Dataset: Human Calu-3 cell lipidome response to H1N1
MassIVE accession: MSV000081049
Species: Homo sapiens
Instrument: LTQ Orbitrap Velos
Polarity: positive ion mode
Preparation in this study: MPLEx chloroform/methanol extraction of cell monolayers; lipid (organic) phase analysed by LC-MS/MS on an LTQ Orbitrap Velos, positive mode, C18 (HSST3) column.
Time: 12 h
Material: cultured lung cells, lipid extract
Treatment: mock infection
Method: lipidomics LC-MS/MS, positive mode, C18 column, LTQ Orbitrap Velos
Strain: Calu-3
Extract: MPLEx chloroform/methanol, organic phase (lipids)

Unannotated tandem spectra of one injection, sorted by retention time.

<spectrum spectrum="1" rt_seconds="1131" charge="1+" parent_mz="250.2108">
<MZ>93.9528 118.1303 142.9959 162.0974 164.9175 177.9746 223.9740 232.0725 232.1302 241.9838 250.2104</MZ>
<int>0.9 0.7 0.7 0.9 1.2 0.7 3.7 1.5 1.0 13.6 100.0</int>
</spectrum>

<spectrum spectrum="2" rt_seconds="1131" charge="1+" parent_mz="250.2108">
<MZ>79.0512 120.1277 123.0136 151.0662 164.9230 166.1900 168.0808 169.9326 172.1388 176.0074 177.0624 186.2141 191.1583 207.0416 208.1248 209.9794 231.2748 232.1487 233.0775</MZ>
<int>6.8 9.1 10.0 10.0 7.2 6.9 8.3 4.4 12.5 24.2 33.3 28.6 10.7 21.0 14.1 13.4 17.6 100.0 40.0</int>
</spectrum>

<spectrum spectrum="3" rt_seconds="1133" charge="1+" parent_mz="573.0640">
<MZ>93.8863 101.9760 109.0633 109.0997 125.0923 127.0735 133.0838 183.1674 184.0703 228.9466 261.0333 291.2545 471.1678 511.2123 517.0375 573.0626</MZ>
<int>2.5 2.1 100.0 2.8 2.7 33.9 6.4 2.5 4.4 2.3 3.3 3.1 2.3 8.9 39.8 57.0</int>
</spectrum>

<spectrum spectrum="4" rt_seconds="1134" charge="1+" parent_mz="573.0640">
<MZ>291.2281 346.3712 393.9639 441.3427 484.1506 488.1814 499.6840 511.4345 512.4102 513.3464 514.6776 517.0641 528.4155 529.2786 541.8000 546.7255 554.4261 555.4569 556.4604 563.9921 564.8084 566.9209</MZ>
<int>8.1 16.6 11.1 16.4 8.1 11.5 11.3 14.4 18.5 48.2 9.3 21.1 9.6 16.9 8.6 7.7 46.6 100.0 10.7 27.5 7.9 7.8</int>
</spectrum>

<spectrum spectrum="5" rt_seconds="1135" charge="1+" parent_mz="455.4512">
<MZ>95.0849 99.9266 121.0632 123.1149 133.0842 165.0880 228.2280 261.2161 305.2436 313.2694 314.2725 315.1765 335.1375 350.3011</MZ>
<int>3.9 3.2 20.0 3.8 14.5 15.6 11.6 6.1 7.4 14.5 100.0 3.7 18.1 8.8</int>
</spectrum>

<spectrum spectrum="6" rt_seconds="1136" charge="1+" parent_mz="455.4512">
<MZ>187.0082 213.1794 221.2713 228.2500 255.2150 313.2982 314.2984 315.1990 351.2534 379.4457 381.4285 395.2845 397.4008 399.2987 411.1114 413.2723 419.3225 423.3658 427.3581 437.3560 438.3287 447.0047</MZ>
<int>2.5 3.3 2.1 46.4 2.8 12.1 100.0 18.5 2.1 2.2 2.9 8.5 3.6 2.2 4.6 2.5 6.1 2.4 3.0 32.4 6.9 7.9</int>
</spectrum>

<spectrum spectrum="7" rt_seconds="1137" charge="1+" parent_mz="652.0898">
<MZ>111.0426 115.0737 125.0583 143.0681 171.0625 332.3241 547.0475</MZ>
<int>2.3 51.7 3.9 100.0 24.9 2.1 9.4</int>
</spectrum>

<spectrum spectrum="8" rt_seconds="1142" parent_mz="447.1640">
<MZ>105.0323 117.0084 117.0684 147.1147 161.0338 161.1300 165.0285 175.0130 177.0284 179.0440 181.0995 215.1395 223.0483 241.0587 259.0092 271.2022 279.1101 318.8506 335.0392 391.1016 407.7823 447.1624</MZ>
<int>1.7 1.4 2.2 11.8 36.6 1.8 2.8 1.6 4.6 13.0 1.4 3.2 5.9 2.7 28.8 2.7 2.8 2.1 23.3 26.1 3.3 100.0</int>
</spectrum>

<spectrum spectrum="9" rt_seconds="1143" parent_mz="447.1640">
<MZ>258.9979 279.1646 289.1800 307.3024 335.1776 387.1608 391.1089 405.0252 429.3614 430.3355 438.8984</MZ>
<int>2.6 3.1 3.7 4.1 17.0 3.0 100.0 2.1 10.6 4.5 2.0</int>
</spectrum>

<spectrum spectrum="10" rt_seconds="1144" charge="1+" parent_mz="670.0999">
<MZ>343.0056 448.2667 532.3120 546.4007 567.1412 582.7822 584.8952 594.6695 609.7104 611.3726 612.0174 613.0278 625.4995 626.1735 628.3515 634.3699 637.4739 648.3505 651.0294 652.1537 653.3063 654.3465</MZ>
<int>13.7 9.7 19.3 10.4 10.3 22.3 16.3 23.4 36.4 45.1 10.9 15.2 10.7 27.5 15.5 31.8 21.8 10.8 14.2 100.0 53.9 11.7</int>
</spectrum>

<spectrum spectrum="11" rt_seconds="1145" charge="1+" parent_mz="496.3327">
<MZ>104.1057 184.0706 313.2694 478.3222 496.3325</MZ>
<int>31.5 100.0 2.6 6.6 12.9</int>
</spectrum>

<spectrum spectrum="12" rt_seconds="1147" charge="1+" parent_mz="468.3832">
<MZ>97.1001 99.1154 104.1057 111.1155 124.9982 133.0841 177.1095 184.0705 195.1201 221.1345 239.1457 257.2439 283.1710 451.3560</MZ>
<int>2.8 2.4 100.0 3.3 3.0 95.5 25.7 23.7 4.2 2.0 5.3 6.2 16.2 5.3</int>
</spectrum>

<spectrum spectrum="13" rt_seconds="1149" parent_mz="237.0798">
<MZ>116.9664 134.9767 152.9869 195.0331 237.0807</MZ>
<int>92.6 12.4 3.4 100.0 4.8</int>
</spectrum>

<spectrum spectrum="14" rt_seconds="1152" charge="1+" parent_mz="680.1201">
<MZ>442.8952 453.1120 478.7358 479.7458 496.3254 518.2999 544.4229 551.0448 559.3459 566.6187 568.0443 577.3783 606.3320 618.3212 619.9651 620.9091 623.1699 624.1815 627.5064 657.4127 662.3508 663.5492</MZ>
<int>3.7 5.0 4.9 4.1 9.3 66.1 3.6 6.9 4.4 4.2 3.7 10.8 4.3 3.8 12.6 8.2 21.0 50.6 5.9 9.6 100.0 23.3</int>
</spectrum>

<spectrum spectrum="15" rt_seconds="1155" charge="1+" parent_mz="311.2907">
<MZ>95.0697 123.1151 125.1390 127.0330 135.0781 137.0489 149.1237 151.1024 165.2030 177.1633 179.1320 183.1862 191.1195 205.1674 219.2436 233.2138 249.2554 251.1162 265.2079 267.2261 275.2420 293.2473</MZ>
<int>14.3 26.0 10.4 10.2 7.6 19.8 9.4 100.0 36.5 13.4 19.2 9.8 29.6 15.1 8.4 33.5 8.9 9.4 7.5 10.4 86.5 76.1</int>
</spectrum>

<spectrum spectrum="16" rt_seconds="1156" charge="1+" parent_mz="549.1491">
<MZ>116.9969 355.1950 377.4142 419.2489 433.2580 443.4501 449.1017 463.5582 487.2567 488.3669 489.4773 490.5426 492.0151 493.1658 505.2014 514.4562 519.3740 530.4736 531.3380 532.2843 537.7654 540.2656</MZ>
<int>14.5 10.3 6.3 7.2 24.9 11.2 6.2 10.7 32.8 20.7 24.3 10.2 10.4 93.2 9.0 11.1 22.9 46.8 73.5 100.0 23.7 34.8</int>
</spectrum>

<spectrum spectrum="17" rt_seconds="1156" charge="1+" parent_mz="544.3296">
<MZ>104.1056 146.9796 184.0707 187.0937 283.2589 339.2843 361.2656 485.2565 544.3281</MZ>
<int>4.6 100.0 2.4 2.2 2.8 57.3 4.8 79.6 15.1</int>
</spectrum>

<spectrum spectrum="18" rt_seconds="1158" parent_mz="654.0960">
<MZ>145.1735 171.0349 172.0865 172.9590 449.2840 482.0374 518.4378 534.9413 551.0958 579.5292 592.3708 594.1894 597.4016 618.5668 623.4401 628.0463 633.5792 635.4548 636.9053 645.1983</MZ>
<int>3.9 4.1 2.2 2.1 2.0 5.8 3.0 2.8 4.9 7.9 2.6 3.4 2.8 3.0 5.7 3.2 2.1 5.4 100.0 5.8</int>
</spectrum>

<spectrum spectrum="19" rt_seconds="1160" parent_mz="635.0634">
<MZ>170.1478 171.1265 211.1871 246.2305 371.0115 406.6629 527.5222 531.1765 532.3414 550.2101 561.5385 572.4730 574.3315 575.2253 576.2602 591.1090 598.4834 603.1779 616.6417 617.4853 618.4426</MZ>
<int>4.4 5.9 3.5 2.1 2.3 2.5 2.1 9.4 3.3 4.2 3.5 2.5 3.6 10.2 10.3 2.2 2.5 3.0 12.0 100.0 4.2</int>
</spectrum>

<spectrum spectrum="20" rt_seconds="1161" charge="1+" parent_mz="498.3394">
<MZ>104.1056 105.1089 106.1092 184.0705 185.0741 186.0748 315.2743 337.0209 365.0159 480.3277 498.3381</MZ>
<int>50.9 16.8 3.0 100.0 39.2 30.3 2.5 2.1 4.4 11.6 23.9</int>
</spectrum>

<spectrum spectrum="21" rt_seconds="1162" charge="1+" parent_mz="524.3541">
<MZ>104.1056 184.0706 185.0741 186.0748 506.3436 524.3564</MZ>
<int>4.9 100.0 38.2 26.9 2.9 2.1</int>
</spectrum>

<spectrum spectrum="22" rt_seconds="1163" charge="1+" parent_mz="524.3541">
<MZ>183.9669 185.0008 185.9637 339.2794 504.3459 506.3292 507.2861</MZ>
<int>52.5 24.4 17.6 5.3 3.1 100.0 3.1</int>
</spectrum>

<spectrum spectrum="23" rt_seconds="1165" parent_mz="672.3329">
<MZ>184.0187 251.7636 300.8942 321.1873 498.0074 518.3671 552.3872 561.2218 564.6364 569.1353 574.7831 598.4305 611.9964 617.2062 628.3586 629.1427 630.7219 637.4977 654.4472 655.4824 663.6807 664.3478</MZ>
<int>2.5 3.3 2.6 3.1 3.1 3.9 3.3 3.3 2.6 3.7 4.4 2.6 3.0 31.2 2.7 4.4 3.6 3.1 12.3 100.0 5.4 3.1</int>
</spectrum>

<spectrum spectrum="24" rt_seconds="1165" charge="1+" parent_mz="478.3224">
<MZ>95.0843 97.0999 109.0997 123.1152 124.9981 163.0131 166.0602 181.0234 184.0705 239.2331 283.2589 295.2590 337.2696 419.2495 478.3218</MZ>
<int>2.4 0.8 1.7 1.2 18.6 30.1 1.2 9.9 7.6 1.9 3.5 0.8 0.8 32.1 100.0</int>
</spectrum>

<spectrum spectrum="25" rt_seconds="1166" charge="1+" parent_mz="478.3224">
<MZ>162.8584 261.1141 284.1762 337.2638 341.2805 419.2218 420.3129 433.2563 434.2560 439.2132 459.3100 460.3534 461.2388 469.0259</MZ>
<int>2.1 2.9 2.4 21.7 2.1 43.3 100.0 3.8 5.3 3.3 5.6 57.7 9.6 4.5</int>
</spectrum>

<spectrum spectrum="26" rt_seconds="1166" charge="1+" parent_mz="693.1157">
<MZ>100.0398 104.1055 106.8950 133.0844 181.9765 184.0703 185.0738 188.9497 212.8998 272.9931 304.9145 305.2390 331.0298 341.8860 349.1726 422.0274 482.1732 485.2583 678.4926</MZ>
<int>2.8 7.4 2.3 3.1 2.7 100.0 5.7 2.8 3.5 3.0 2.6 3.5 2.9 2.6 2.8 2.5 2.7 4.1 2.7</int>
</spectrum>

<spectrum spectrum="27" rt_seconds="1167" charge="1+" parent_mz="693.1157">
<MZ>184.1568 306.0878 399.1595 464.3702 518.3846 544.5302 547.8246 561.6895 577.4377 611.4723 613.4667 617.2661 631.2195 633.3751 634.5386 649.8837 656.6930 663.5603 666.4362 674.6066 675.4738 676.1746</MZ>
<int>52.3 10.2 9.6 11.5 19.5 37.6 11.1 34.5 10.8 9.9 9.6 10.7 9.8 11.5 21.4 26.9 18.2 16.6 14.5 40.9 100.0 49.2</int>
</spectrum>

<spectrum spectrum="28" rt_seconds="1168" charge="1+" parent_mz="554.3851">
<MZ>97.0994 104.1055 133.0840 177.1090 181.0238 184.0702 197.0667 204.1057 239.1466 255.2242 258.0208 272.2868 285.1712 483.0693</MZ>
<int>8.1 69.2 100.0 18.8 5.5 26.2 4.8 5.4 6.8 5.5 6.4 5.4 6.8 5.7</int>
</spectrum>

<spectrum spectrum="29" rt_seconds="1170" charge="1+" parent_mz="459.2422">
<MZ>146.9796 176.9894 313.2690 335.2518 403.1961 415.2159 459.2416</MZ>
<int>28.7 0.7 21.6 0.8 1.6 3.4 100.0</int>
</spectrum>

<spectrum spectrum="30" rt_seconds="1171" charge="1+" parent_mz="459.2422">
<MZ>146.9930 209.1389 229.0922 265.2460 290.9995 335.2484 365.3449 375.1345 385.2842 399.2749 400.1911 401.1260 403.3032 414.3220 415.2140 417.3484 429.1249 440.3963 441.3522 442.3367 445.1039 450.2304</MZ>
<int>58.2 9.2 8.4 13.5 9.9 15.2 8.0 9.7 16.3 22.4 10.2 16.8 72.7 24.8 35.1 15.6 10.1 12.9 100.0 28.0 9.5 23.5</int>
</spectrum>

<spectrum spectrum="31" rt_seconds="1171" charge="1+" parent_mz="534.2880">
<MZ>104.1056 184.0704 475.2146 534.2922</MZ>
<int>100.0 17.6 31.4 7.6</int>
</spectrum>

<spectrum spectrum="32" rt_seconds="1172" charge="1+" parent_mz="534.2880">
<MZ>184.0315 475.2436 476.3377 488.5578 489.3731 504.4218 516.3503 517.3589 524.9922</MZ>
<int>3.8 100.0 3.1 3.0 6.4 2.4 16.0 4.4 4.9</int>
</spectrum>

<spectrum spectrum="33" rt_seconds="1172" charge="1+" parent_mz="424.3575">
<MZ>133.0839 155.0075 177.1094 199.1309 227.1970 239.1452 252.2647 270.2752 350.2407 365.1886 406.2664 407.3331</MZ>
<int>28.8 3.4 6.7 4.0 4.8 11.4 100.0 40.1 9.7 3.9 16.8 4.0</int>
</spectrum>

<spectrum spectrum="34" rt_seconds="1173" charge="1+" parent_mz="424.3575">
<MZ>270.2190 406.2700 407.3268</MZ>
<int>10.1 36.9 100.0</int>
</spectrum>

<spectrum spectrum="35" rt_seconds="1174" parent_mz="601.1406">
<MZ>262.1154 309.2235 344.0928 361.1883 363.1603 375.1498 413.3038 461.0450 468.4990 469.5511 502.8430 513.3621 539.4131 542.3369 556.6188 557.4680 558.4335 573.0349 578.6368 582.4207 583.4637 584.6418</MZ>
<int>19.8 12.4 15.4 4.4 9.4 8.9 7.7 4.1 4.3 4.1 5.0 8.1 5.4 22.8 4.7 8.6 4.9 6.5 3.9 17.2 100.0 9.2</int>
</spectrum>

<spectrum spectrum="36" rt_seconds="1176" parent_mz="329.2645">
<MZ>101.1268 131.0207 175.0730 179.0895 195.1366 203.0125 209.1075 211.2174 227.1275 229.2162 233.2381 243.1704 251.0760 253.0042 269.1529 271.3033 281.2289 287.2425 288.2567 301.2500 311.2188 312.1142</MZ>
<int>34.3 21.3 17.4 4.9 7.6 8.5 89.7 48.2 9.3 15.3 5.1 6.4 46.1 100.0 10.7 4.5 36.1 43.2 9.1 10.4 62.5 6.3</int>
</spectrum>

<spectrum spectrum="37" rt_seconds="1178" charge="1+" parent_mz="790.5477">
<MZ>245.0975 273.1569 383.0941 518.2900 529.7014 560.4452 561.5245 562.3209 579.5366 591.4811 605.6360 610.3046 685.6334 705.3181 729.5720 730.5137 731.7627 742.6827 747.6494 762.9800 772.6404 773.6238</MZ>
<int>3.1 9.0 2.7 4.0 3.3 2.4 7.2 7.3 3.0 4.6 100.0 2.5 4.6 7.2 3.7 12.4 5.8 2.3 6.1 5.8 9.1 32.9</int>
</spectrum>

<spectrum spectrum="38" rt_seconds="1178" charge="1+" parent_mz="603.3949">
<MZ>93.0692 95.0843 97.0749 97.1001 104.1056 107.0835 109.0997 121.0994 123.1153 135.1151 137.1284 146.9795 149.1315 203.0052 262.0777 265.2531 340.2861 427.3326 459.2414 486.2587 518.3133 545.3270</MZ>
<int>3.1 15.2 10.3 3.2 65.6 3.1 9.7 6.2 5.0 5.2 4.0 13.0 3.6 3.3 6.0 3.8 3.2 12.8 100.0 11.7 29.5 4.6</int>
</spectrum>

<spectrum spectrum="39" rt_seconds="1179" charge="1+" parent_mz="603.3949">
<MZ>263.1579 265.2229 281.0740 301.2056 303.2382 375.2787 405.0366 415.1817 428.2401 441.2092 458.4866 500.0598 518.2603 519.3333 542.2598 543.0737 545.4259 559.4568 564.2636 567.4498 585.3362 593.9010</MZ>
<int>18.7 10.5 8.9 11.4 7.3 9.4 6.8 11.9 7.2 11.6 14.6 18.9 100.0 22.8 9.2 12.3 66.6 14.6 13.9 12.6 33.2 21.6</int>
</spectrum>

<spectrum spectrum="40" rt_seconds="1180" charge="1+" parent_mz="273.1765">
<MZ>151.0717 161.0748 199.1627 200.1492 215.0524 228.2576 245.1221 246.2855 255.1985 256.2141</MZ>
<int>14.1 9.1 23.3 11.2 42.2 15.0 11.8 20.1 100.0 11.1</int>
</spectrum>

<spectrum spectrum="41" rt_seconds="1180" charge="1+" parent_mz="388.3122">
<MZ>102.0906 131.1728 132.1572 133.0840 160.0244 177.1093 179.0957 186.9991 193.8396 203.1766 227.2007 254.2452 258.7221 269.2433 328.9538 329.9550 343.0552 347.1477 373.2991</MZ>
<int>4.7 3.3 3.6 18.6 5.2 4.4 3.6 4.1 3.4 3.6 3.5 5.3 4.4 100.0 61.5 50.4 3.8 4.2 3.7</int>
</spectrum>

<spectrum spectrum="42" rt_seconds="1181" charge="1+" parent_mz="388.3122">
<MZ>131.0664 176.1082 195.1005 206.1421 214.8763 269.2818 276.3448 283.1758 290.1039 304.2647 328.2297 329.0244 332.3434 345.8729 347.3960 352.1731 358.1575 370.2957 371.2555 373.1075 380.0978 388.3150</MZ>
<int>3.3 3.2 3.7 4.4 3.5 21.0 5.5 5.5 7.7 3.5 11.4 7.8 10.4 4.8 3.2 6.3 4.2 41.4 22.3 5.7 6.1 100.0</int>
</spectrum>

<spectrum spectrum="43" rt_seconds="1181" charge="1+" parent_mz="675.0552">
<MZ>104.1056 184.0703 198.9885 200.9859 239.0438 277.0146 331.0791 332.0845 333.0773 388.1513 389.1400 441.1002 505.0912 506.0894 507.0838 561.1482 562.1512 563.1458 618.2075 619.2070 657.0341 675.0543</MZ>
<int>30.1 80.4 15.5 31.6 12.5 8.8 27.1 28.6 68.7 8.8 24.1 19.9 12.3 18.3 56.2 14.3 50.4 100.0 10.7 27.6 9.4 10.5</int>
</spectrum>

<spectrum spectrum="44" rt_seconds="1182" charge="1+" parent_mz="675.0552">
<MZ>446.2523 562.1173 614.9991 617.2525 618.3466 619.3038 631.4625 643.1636 657.0611 658.3214</MZ>
<int>4.2 2.7 7.0 4.8 17.1 11.8 2.4 2.3 100.0 2.4</int>
</spectrum>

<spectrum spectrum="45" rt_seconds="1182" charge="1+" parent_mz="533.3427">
<MZ>103.9028 104.1056 105.0315 109.0913 146.9795 193.0983 200.0832 201.0658 202.0709 243.0866 260.1130 261.1154 375.1650 376.1702 431.2346 432.2310 459.2318 461.1248 474.2604 488.2910 504.3347 516.3358</MZ>
<int>6.7 67.2 18.2 6.7 30.2 17.3 9.9 100.0 15.2 23.0 43.1 12.8 26.3 60.6 11.2 53.6 8.2 6.3 19.2 26.8 20.6 18.5</int>
</spectrum>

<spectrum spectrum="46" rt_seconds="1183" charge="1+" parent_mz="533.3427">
<MZ>201.0787 243.0867 295.2086 305.0951 313.0755 403.2467 413.2152 432.2603 441.4674 445.4669 458.3588 473.3657 474.3375 475.2039 487.5033 488.3614 502.6071 515.4171 516.3666 517.2048 523.8174 524.6932</MZ>
<int>5.9 6.4 4.9 5.8 14.6 6.4 17.8 9.8 4.9 4.5 5.5 16.0 27.9 12.5 9.1 100.0 9.0 32.3 33.9 6.9 5.5 23.5</int>
</spectrum>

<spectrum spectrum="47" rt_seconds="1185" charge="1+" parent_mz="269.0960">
<MZ>149.1286 155.0395 163.1372 169.2043 181.0790 185.1148 195.1149 199.1790 201.2029 207.1616 209.1838 211.0603 212.0543 213.1077 223.1836 225.1179 227.2154 233.2144 237.2025 250.2425 251.1795 252.1515</MZ>
<int>3.5 4.7 3.7 6.1 2.4 2.4 2.1 3.5 2.5 3.0 3.1 6.8 2.4 2.7 5.0 2.2 3.9 33.1 14.8 4.0 100.0 4.0</int>
</spectrum>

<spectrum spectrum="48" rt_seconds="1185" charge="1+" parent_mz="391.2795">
<MZ>149.0212 161.0339 162.9958 167.0315 179.0441 335.0392</MZ>
<int>100.0 19.6 2.3 9.7 6.7 8.5</int>
</spectrum>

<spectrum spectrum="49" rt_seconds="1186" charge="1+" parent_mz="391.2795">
<MZ>149.0619 161.1451 193.0887 219.1776 241.1352 261.2042 268.2902 271.1247 279.2150 297.2796 331.2520 333.2402 335.0712 346.4146 349.1297 350.2658 359.1069 363.1948 372.4309 373.2574 374.1071 391.2769</MZ>
<int>20.6 3.7 4.5 3.4 3.1 3.4 3.1 5.6 21.0 2.6 3.5 3.9 11.3 2.8 4.8 3.6 3.2 2.7 3.6 44.7 4.5 100.0</int>
</spectrum>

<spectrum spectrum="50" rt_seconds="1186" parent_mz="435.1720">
<MZ>98.9829 183.0389 207.1713 207.9725 208.9500 208.9805 210.9469 223.9748 224.9755 228.9991 431.1396 433.1552 435.1711</MZ>
<int>16.7 2.1 3.0 3.5 2.0 3.2 5.7 10.0 100.0 3.5 4.8 20.5 72.7</int>
</spectrum>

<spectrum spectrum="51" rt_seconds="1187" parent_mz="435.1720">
<MZ>207.1406 208.2177 208.9793 210.9037 228.9993 320.8506 321.9110 322.9111 324.9131 335.2436 377.2242 379.1667 393.1092 399.4841 415.2670 416.3833 417.2854 418.1550 426.8445 431.2162 432.1286 433.1817</MZ>
<int>3.1 3.4 6.5 12.8 18.7 41.9 3.7 100.0 32.8 3.3 3.4 22.3 4.8 6.5 12.4 5.9 29.7 4.6 7.6 6.1 4.3 75.5</int>
</spectrum>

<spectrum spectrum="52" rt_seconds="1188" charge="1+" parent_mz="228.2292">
<MZ>128.1185 148.1336 157.1484 168.0253 169.9608 186.1141 192.1033 193.2018 200.1205 210.1566 211.2029</MZ>
<int>27.5 3.9 5.9 10.2 52.4 6.7 11.5 20.9 10.0 28.6 100.0</int>
</spectrum>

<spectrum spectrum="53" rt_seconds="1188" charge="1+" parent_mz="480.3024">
<MZ>95.0843 247.2385 251.1818 265.2491 269.1922 270.1946 287.2025 288.2050 305.2128 339.2844 420.2531</MZ>
<int>2.1 2.1 4.3 2.8 8.6 2.8 11.6 4.3 3.8 100.0 5.2</int>
</spectrum>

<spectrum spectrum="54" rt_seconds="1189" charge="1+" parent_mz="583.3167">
<MZ>104.1057 104.9900 109.0994 155.0081 167.9789 184.0713 194.0237 198.9718 211.1776 219.1710 268.9461 273.1760 318.9344 324.7688 341.2991 362.4483 405.9277 437.1989 471.1239 498.2486 525.2463</MZ>
<int>16.3 5.7 5.6 48.1 5.8 10.2 4.7 8.5 4.3 100.0 4.5 66.5 3.9 3.8 25.7 4.6 4.6 29.1 7.5 49.7 6.2</int>
</spectrum>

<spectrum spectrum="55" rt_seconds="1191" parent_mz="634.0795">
<MZ>110.0586 114.0535 128.0689 138.0530 142.0843 152.0683 156.0634 170.0787 184.0708 518.0320 546.0278 574.0588 602.0519 634.0789</MZ>
<int>14.2 70.1 2.5 42.5 5.9 2.5 20.5 100.0 2.1 4.6 8.4 4.4 3.9 11.4</int>
</spectrum>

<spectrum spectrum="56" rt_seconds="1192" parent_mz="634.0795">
<MZ>138.0529 169.9683 265.1570 293.2386 337.1889 364.1872 416.3258 490.3343 546.1128 573.3409 574.0767 575.2595 588.9493 598.5425 602.0732 603.2380 606.0103 607.2349 615.5327 616.4588</MZ>
<int>14.3 100.0 2.6 3.0 2.9 2.3 4.7 2.2 6.2 3.4 15.5 13.5 3.7 2.3 49.9 5.9 5.0 6.7 9.1 12.2</int>
</spectrum>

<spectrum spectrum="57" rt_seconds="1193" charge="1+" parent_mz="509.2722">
<MZ>184.0571 280.9886 320.9459 363.2874 397.1651 407.3897 421.3382 422.2916 449.3238 451.2742 453.1121 454.1078 467.3974 473.2514 477.4444 478.5708 479.2405 491.2430 492.2348</MZ>
<int>3.4 3.7 3.0 2.2 2.3 2.1 3.8 2.4 6.4 10.6 100.0 2.2 4.1 3.5 3.4 4.5 7.3 25.9 5.6</int>
</spectrum>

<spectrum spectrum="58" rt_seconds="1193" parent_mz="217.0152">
<MZ>111.0426 114.0899 120.9802 138.9906 155.0681 157.0951 173.0785 174.9688 175.9827 177.0059 187.0014 199.0950 217.0149</MZ>
<int>1.2 1.9 0.5 1.0 5.1 1.8 3.8 0.6 1.2 3.4 0.8 0.6 100.0</int>
</spectrum>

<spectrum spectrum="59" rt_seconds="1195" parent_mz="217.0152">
<MZ>101.0445 114.0091 125.1286 143.0795 147.1880 155.0616 157.0976 158.0652 159.9866 161.0241 162.0776 171.1477 173.2208 174.9948 176.0072 199.0465 200.1244</MZ>
<int>4.4 6.3 3.0 2.9 2.2 29.2 100.0 4.0 3.6 4.1 2.2 3.5 29.4 8.2 20.5 30.7 8.0</int>
</spectrum>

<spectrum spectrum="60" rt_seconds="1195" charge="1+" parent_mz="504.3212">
<MZ>93.0687 95.0843 104.1054 107.0840 108.0426 109.0997 120.9643 121.0993 124.9980 129.0527 135.1147 149.1302 163.0130 181.0232 184.0703 215.0815 232.1076 332.2907 341.2904 363.2844 375.1663 445.2646</MZ>
<int>9.8 21.4 19.8 10.3 8.8 13.4 19.3 21.4 59.9 7.6 13.3 7.7 90.5 29.8 34.1 8.3 8.8 8.7 26.2 31.8 18.5 100.0</int>
</spectrum>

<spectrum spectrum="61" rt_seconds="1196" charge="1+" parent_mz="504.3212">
<MZ>363.2761 445.3491 461.2963 486.3148 487.2669 495.7796 504.3181</MZ>
<int>59.1 4.6 9.5 68.6 100.0 4.4 18.9</int>
</spectrum>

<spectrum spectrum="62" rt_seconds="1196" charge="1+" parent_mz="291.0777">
<MZ>95.0846 105.0321 109.0996 121.0990 123.1148 135.1146 137.0940 161.1305 163.1462 179.1036 189.1617 191.1754 213.1263 245.2240 249.1817 267.9344 273.1249 273.1794 273.2159 273.2550 289.0907 291.0761</MZ>
<int>33.5 18.9 49.0 25.6 24.3 28.3 20.2 16.2 22.8 44.7 35.5 15.2 14.3 18.6 33.6 28.2 36.0 17.7 35.5 25.8 24.4 100.0</int>
</spectrum>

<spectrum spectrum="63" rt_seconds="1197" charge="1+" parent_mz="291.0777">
<MZ>122.9981 151.1281 161.1033 165.1385 175.1223 193.1703 207.1887 210.1320 217.2405 231.1433 232.0988 233.1115 235.1293 248.1917 249.1465 255.2839 259.1721 273.1827 274.1203 282.7754 287.2404 289.2080</MZ>
<int>4.3 11.1 6.7 3.8 6.7 5.5 3.6 3.3 9.8 17.9 4.0 6.8 16.5 3.4 16.0 6.6 8.6 100.0 7.1 7.6 3.1 6.4</int>
</spectrum>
